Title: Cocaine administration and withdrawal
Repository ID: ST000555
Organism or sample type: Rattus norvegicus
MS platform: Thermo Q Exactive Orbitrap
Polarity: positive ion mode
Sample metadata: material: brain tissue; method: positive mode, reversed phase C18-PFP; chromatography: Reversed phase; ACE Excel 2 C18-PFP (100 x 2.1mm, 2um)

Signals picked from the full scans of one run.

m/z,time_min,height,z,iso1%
440.3,5.74,3.2e4,-,-
361.3,5.74,8.1e4,-,-
308.2,5.74,4.9e4,-,-
268.6,5.74,4.0e4,-,-
392.2,5.74,3.2e4,-,-
370.2,5.75,6.0e4,-,-
797.8,5.76,4.9e4,-,-
369.3,5.76,4.4e4,-,-
282.9,5.77,7.6e4,-,-
315.1,5.77,7.1e4,-,-
324.2,5.77,4.9e4,-,-
808.9,5.77,4.0e4,-,-
329.3,5.77,3.6e4,-,-
821.0,5.77,3.5e4,-,-
307.4,5.77,3.2e4,-,-
809.6,5.77,4.7e4,-,-
504.8,5.77,3.0e4,-,-
268.9,5.78,3.2e4,-,-
332.1,5.79,7.8e4,1,32
780.5,5.81,5.8e4,-,-
593.4,5.81,3.4e4,-,-
687.3,5.81,3.3e4,-,-
680.4,5.81,3.0e4,-,-
96.9,5.82,1.4e5,-,-
375.0,5.82,1.0e5,-,-
638.5,5.82,5.9e4,1,61
758.4,5.82,5.5e4,-,-
591.4,5.82,4.9e4,-,-
387.1,5.82,4.0e4,-,-
385.2,5.82,4.0e4,-,-
672.7,5.82,3.5e4,-,-
365.2,5.82,3.3e4,-,-
766.5,5.82,3.3e4,-,-
406.3,5.82,3.2e4,-,-
492.1,5.82,3.1e4,-,-
663.5,5.82,3.0e4,-,-
917.8,5.82,3.0e4,-,-
598.6,5.83,7.0e4,-,-
284.4,5.83,6.0e4,-,-
600.7,5.83,5.0e4,1,57
408.4,5.83,4.1e4,-,-
675.5,5.83,4.1e4,-,-
671.6,5.83,4.0e4,-,-
383.4,5.83,3.9e4,-,-
521.6,5.83,3.9e4,-,-
556.8,5.83,3.8e4,-,-
615.3,5.83,3.7e4,1,58
881.8,5.83,3.5e4,1,66
384.3,5.83,3.2e4,-,-
355.3,5.83,3.2e4,-,-
815.7,5.83,9.8e4,1,44
416.6,5.83,8.0e4,-,-
405.6,5.83,6.8e4,-,-
417.4,5.83,5.4e4,-,-
397.3,5.83,3.9e4,-,-
747.5,5.83,3.3e4,-,-
793.5,5.83,3.1e4,-,-
793.1,5.84,4.6e4,1,75
635.2,5.84,3.4e4,-,-
207.0,5.84,3.1e4,-,-
492.3,5.85,4.7e4,-,-
728.2,5.85,4.4e4,-,-
592.4,5.85,3.8e4,-,-
491.4,5.85,3.6e4,-,-
637.6,5.86,1.2e5,-,-
609.3,5.86,1.1e5,-,-
603.3,5.86,7.1e4,-,-
621.3,5.86,7.0e4,1,36
582.2,5.86,6.8e4,-,-
627.3,5.86,6.1e4,-,-
369.0,5.86,5.8e4,-,-
373.0,5.86,5.2e4,-,-
478.6,5.86,4.6e4,-,-
885.3,5.86,4.4e4,1,58
492.8,5.86,4.3e4,-,-
715.7,5.86,4.2e4,-,-
618.5,5.86,4.2e4,-,-
400.3,5.86,4.0e4,-,-
588.5,5.86,3.9e4,-,-
724.6,5.86,3.8e4,-,-
714.7,5.86,3.7e4,-,-
623.4,5.86,3.6e4,-,-
518.2,5.86,3.6e4,-,-
696.8,5.86,3.6e4,1,59
613.6,5.86,3.5e4,-,-
487.3,5.86,3.5e4,1,50
650.4,5.86,3.2e4,-,-
688.4,5.86,3.2e4,-,-
711.5,5.86,3.0e4,1,59
619.5,5.86,7.3e4,1,52
890.4,5.86,6.0e4,1,76
629.3,5.86,5.6e4,1,50
587.4,5.86,5.0e4,-,-
649.3,5.86,3.7e4,-,-
327.3,5.86,3.7e4,-,-
865.6,5.86,3.5e4,-,-
479.2,5.86,3.1e4,-,-
709.5,5.86,3.1e4,-,-
723.5,5.86,3.1e4,-,-
393.3,5.87,9.9e4,-,-
160.4,5.87,4.9e4,-,-
583.2,5.87,4.2e4,-,-
129.2,5.87,4.2e4,-,-
742.7,5.87,3.8e4,-,-
908.2,5.87,3.8e4,-,-
283.3,5.87,3.6e4,-,-
784.5,5.87,3.3e4,1,75
728.6,5.87,3.1e4,-,-
375.5,5.88,1.3e5,-,-
371.0,5.88,1.2e5,1,31
387.1,5.88,5.4e4,-,-
944.0,5.88,3.8e4,-,-
750.8,5.89,8.6e4,-,-
682.4,5.89,4.7e4,1,56
287.9,5.89,3.6e4,-,-
204.3,5.89,5.7e4,-,-
282.7,5.90,7.8e4,-,-
187.0,5.90,3.9e4,-,-
738.0,5.92,3.0e4,-,-
610.3,5.92,6.8e4,-,-
607.6,5.92,5.1e4,-,-
268.7,5.92,4.2e4,-,-
197.0,5.92,3.1e4,-,-
882.5,5.93,9.1e4,-,-
451.0,5.93,7.2e4,-,-
288.6,5.93,6.4e4,1,25
452.6,5.93,3.1e4,-,-
96.4,5.94,4.0e4,-,-
440.0,5.94,4.7e4,-,-
579.2,5.94,3.2e4,-,-
742.4,5.95,1.0e5,-,-
511.2,5.95,4.4e4,-,-
795.6,5.95,4.0e4,1,81
497.1,5.95,3.7e4,-,-
422.1,5.95,3.0e4,-,-
495.3,5.96,1.1e5,-,-
409.2,5.96,1.0e5,-,-
611.6,5.96,9.8e4,-,-
825.4,5.96,7.3e4,-,-
496.2,5.96,6.6e4,-,-
858.2,5.96,6.3e4,1,58
800.3,5.96,5.8e4,-,-
965.4,5.96,5.5e4,1,68
459.2,5.96,5.4e4,-,-
884.1,5.96,5.1e4,-,-
614.4,5.96,4.9e4,-,-
961.0,5.96,4.3e4,1,39
483.8,5.96,4.1e4,-,-
649.9,5.96,4.1e4,-,-
774.6,5.96,3.8e4,-,-
635.4,5.96,3.8e4,-,-
886.0,5.96,3.6e4,-,-
468.0,5.96,3.5e4,-,-
792.7,5.96,3.2e4,-,-
918.6,5.96,3.1e4,-,-
675.1,5.96,3.0e4,-,-
827.7,5.97,1.1e5,-,-
681.7,5.97,8.5e4,-,-
680.5,5.97,7.4e4,-,-
495.8,5.97,7.3e4,-,-
821.1,5.97,6.6e4,-,-
184.4,5.97,6.1e4,-,-
857.3,5.97,5.5e4,-,-
510.3,5.97,5.2e4,-,-
883.5,5.97,4.7e4,-,-
891.1,5.97,4.3e4,-,-
998.7,5.97,4.2e4,1,71
523.7,5.97,4.1e4,-,-
873.4,5.97,4.0e4,1,57
881.8,5.97,4.0e4,-,-
892.9,5.97,4.0e4,1,89
852.7,5.97,3.8e4,-,-
511.6,5.97,3.7e4,-,-
797.6,5.97,3.6e4,-,-
887.2,5.97,3.5e4,-,-
934.2,5.97,3.4e4,-,-
860.0,5.97,3.3e4,-,-
932.8,5.97,3.3e4,-,-
788.9,5.97,3.2e4,-,-
732.3,5.97,3.2e4,1,63
617.3,5.97,3.2e4,-,-
746.5,5.97,3.1e4,-,-
917.8,5.97,3.1e4,-,-
691.6,5.97,3.0e4,-,-
905.6,5.97,3.0e4,-,-
426.2,5.97,1.4e5,-,-
686.0,5.97,9.6e4,-,-
801.1,5.97,9.1e4,-,-
689.3,5.97,9.1e4,-,-
690.1,5.97,8.1e4,-,-
428.1,5.97,8.0e4,1,44
688.4,5.97,7.9e4,-,-
694.4,5.97,6.5e4,-,-
682.2,5.97,5.1e4,-,-
719.8,5.97,4.5e4,-,-
633.3,5.97,4.3e4,-,-
534.1,5.97,4.0e4,-,-
731.6,5.97,3.7e4,-,-
790.4,5.97,3.5e4,-,-
953.8,5.97,3.4e4,-,-
947.4,5.97,3.2e4,1,76
761.6,5.97,3.2e4,-,-
627.4,5.97,3.0e4,-,-
784.8,5.97,3.0e4,-,-
864.2,5.97,3.0e4,-,-
453.4,5.98,8.6e4,-,-
494.2,5.98,3.1e4,-,-
690.8,5.99,4.0e4,-,-
536.4,5.99,3.5e4,-,-
358.6,5.99,4.9e4,-,-
258.9,5.99,4.7e4,-,-
312.8,5.99,4.6e4,-,-
288.9,5.99,4.6e4,-,-
450.3,5.99,3.9e4,-,-
318.8,5.99,3.0e4,-,-
204.0,6.00,1.4e5,-,-
328.1,6.00,1.1e5,-,-
334.8,6.00,6.6e4,-,-
274.1,6.00,4.3e4,-,-
256.1,6.00,4.3e4,-,-
613.3,6.00,4.0e4,-,-
273.0,6.00,3.9e4,-,-
565.4,6.00,3.8e4,1,58
254.6,6.00,3.8e4,-,-
382.9,6.00,3.8e4,-,-
424.3,6.00,3.6e4,-,-
287.1,6.00,3.6e4,-,-
356.1,6.00,3.5e4,-,-
248.9,6.00,3.4e4,-,-
538.4,6.00,3.3e4,-,-
564.1,6.00,3.3e4,-,-
391.0,6.00,3.2e4,-,-
314.7,6.00,3.0e4,-,-
96.9,6.01,1.3e5,-,-
256.9,6.01,1.3e5,1,17
288.6,6.01,9.5e4,-,-
203.2,6.01,6.8e4,-,-
354.7,6.01,5.8e4,-,-
288.1,6.01,5.3e4,-,-
356.8,6.01,4.9e4,-,-
274.8,6.01,4.7e4,-,-
302.4,6.01,4.2e4,-,-
359.2,6.01,4.1e4,-,-
242.9,6.01,4.1e4,-,-
301.1,6.01,3.9e4,-,-
271.0,6.01,3.9e4,-,-
249.2,6.01,3.8e4,-,-
227.0,6.01,3.1e4,-,-
210.9,6.01,3.0e4,-,-
262.9,6.01,4.1e4,-,-
708.0,6.03,3.0e4,-,-
728.2,6.04,3.7e4,-,-
729.2,6.04,3.4e4,-,-
409.1,6.05,8.9e4,-,-
486.3,6.05,5.2e4,1,31
531.5,6.09,7.2e4,-,-
610.3,6.09,9.6e4,-,-
412.8,6.09,5.2e4,-,-
268.1,6.09,4.2e4,-,-
655.3,6.09,4.0e4,1,61
663.5,6.09,3.9e4,-,-
410.9,6.10,1.1e5,-,-
666.3,6.10,5.5e4,-,-
606.3,6.10,5.0e4,-,-
693.4,6.10,4.5e4,1,51
484.1,6.10,4.4e4,1,43
654.3,6.10,4.1e4,-,-
591.4,6.10,4.1e4,-,-
96.5,6.10,3.7e4,-,-
521.7,6.10,3.6e4,-,-
404.0,6.10,3.4e4,-,-
615.5,6.10,3.1e4,1,51
519.4,6.10,3.1e4,-,-
593.3,6.10,3.0e4,-,-
664.6,6.10,3.0e4,-,-
607.6,6.11,8.0e4,-,-
393.2,6.11,6.1e4,-,-
489.3,6.11,4.8e4,-,-
414.1,6.11,4.5e4,-,-
605.4,6.11,4.3e4,-,-
402.9,6.11,4.1e4,-,-
415.0,6.11,4.0e4,-,-
515.1,6.11,3.6e4,1,49
520.3,6.11,3.5e4,1,46
595.3,6.11,3.4e4,-,-
419.2,6.11,3.4e4,-,-
434.0,6.11,3.0e4,-,-
690.5,6.11,3.0e4,-,-
714.4,6.12,3.3e4,-,-
254.5,6.12,4.4e4,-,-
602.4,6.13,4.3e4,-,-
254.2,6.13,3.2e4,-,-
355.0,6.14,3.6e4,-,-
657.5,6.16,4.3e4,-,-
300.4,6.17,5.3e4,-,-
423.1,6.18,7.6e4,1,27
684.1,6.18,4.6e4,1,64
537.4,6.18,3.1e4,-,-
700.2,6.18,5.6e4,1,64
641.6,6.20,8.2e4,-,-
376.1,6.20,4.1e4,-,-
603.5,6.20,3.8e4,-,-
268.7,6.21,1.1e5,-,-
612.3,6.21,6.4e4,-,-
640.3,6.21,4.2e4,-,-
274.9,6.21,3.9e4,-,-
281.2,6.21,3.3e4,-,-
237.1,6.21,3.0e4,-,-
288.6,6.22,6.1e4,-,-
254.8,6.22,5.6e4,-,-
314.2,6.22,5.4e4,-,-
314.9,6.22,3.0e4,-,-
642.2,6.23,1.2e5,1,50
251.1,6.23,9.3e4,-,-
638.2,6.23,8.2e4,1,64
634.2,6.23,6.0e4,1,58
279.1,6.23,4.4e4,-,-
297.2,6.23,3.2e4,-,-
155.1,6.23,1.0e5,-,-
266.0,6.23,4.2e4,-,-
300.1,6.23,4.0e4,-,-
905.1,6.25,3.0e4,-,-
200.9,6.25,7.0e4,-,-
198.0,6.26,9.4e4,-,-
172.2,6.26,6.1e4,-,-
174.1,6.26,4.7e4,-,-
524.2,6.26,3.8e4,1,50
219.1,6.26,3.3e4,-,-
287.0,6.26,3.1e4,-,-
221.2,6.27,4.8e4,-,-
984.0,6.27,4.7e4,-,-
253.1,6.27,3.6e4,-,-
212.7,6.28,7.4e4,-,-
200.1,6.28,4.1e4,-,-
296.0,6.28,3.6e4,-,-
210.9,6.28,3.6e4,-,-
252.1,6.28,3.3e4,-,-
261.9,6.28,3.0e4,-,-
90.2,6.29,1.2e5,-,-
127.2,6.29,1.1e5,-,-
116.2,6.29,1.0e5,-,-
295.0,6.29,5.9e4,-,-
216.2,6.29,5.4e4,-,-
212.1,6.29,5.3e4,-,-
220.2,6.29,4.9e4,-,-
254.9,6.29,3.5e4,-,-
212.9,6.29,5.4e4,-,-
95.7,6.29,5.3e4,-,-
246.1,6.29,3.8e4,-,-
280.1,6.29,3.2e4,-,-
193.2,6.30,4.4e4,-,-
202.0,6.30,3.8e4,-,-
165.0,6.31,1.1e5,-,-
296.8,6.31,3.3e4,-,-
96.2,6.32,1.1e5,-,-
194.0,6.32,8.7e4,-,-
188.0,6.32,4.1e4,-,-
95.5,6.34,3.2e4,-,-
164.1,6.35,1.1e5,-,-
209.8,6.54,9.7e4,-,-
